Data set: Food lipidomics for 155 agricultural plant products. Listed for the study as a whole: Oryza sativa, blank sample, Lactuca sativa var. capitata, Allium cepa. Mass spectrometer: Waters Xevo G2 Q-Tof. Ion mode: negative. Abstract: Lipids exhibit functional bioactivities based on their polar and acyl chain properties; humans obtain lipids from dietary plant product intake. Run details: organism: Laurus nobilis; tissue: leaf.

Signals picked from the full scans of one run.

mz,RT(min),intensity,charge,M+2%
187.942,9.06,2.3e2,-,-
137.034,9.06,4.6e2,-,-
693.453,9.06,4.6e2,-,-
199.806,9.06,3.6e2,-,-
144.884,9.07,4.2e2,-,-
699.501,9.07,2.8e2,-,-
322.716,9.08,3.8e2,-,-
257.822,9.08,2.5e2,-,-
201.957,9.08,2.1e2,-,-
670.459,9.09,5.6e2,-,-
695.477,9.09,4.5e2,-,-
697.488,9.09,1.9e2,-,-
109.041,9.09,7.9e2,-,-
673.493,9.09,7.0e2,-,-
136.892,9.09,2.0e2,-,-
1074.932,9.09,4.7e2,-,-
672.470,9.10,3.7e2,-,-
138.019,9.10,3.1e2,-,-
199.801,9.11,4.2e2,-,-
152.039,9.11,1.9e2,-,-
164.837,9.11,4.3e2,-,-
146.880,9.11,2.2e2,-,-
300.200,9.12,3.2e2,-,-
162.843,9.12,2.0e2,-,-
1074.925,9.12,4.5e2,1,-
189.865,9.12,3.1e2,-,-
485.289,9.12,3.0e2,-,-
195.810,9.13,6.9e2,-,-
191.019,9.13,4.5e2,-,-
134.034,9.13,3.4e2,-,-
695.467,9.14,4.1e2,-,-
257.817,9.14,2.5e2,-,-
185.912,9.14,2.0e2,-,-
344.184,9.14,2.0e2,-,-
322.722,9.14,3.1e2,-,-
219.845,9.16,6.0e2,-,-
1073.915,9.16,4.0e2,-,-
960.833,9.16,7.6e2,-,-
221.845,9.17,4.7e2,-,-
123.057,9.17,4.6e2,-,-
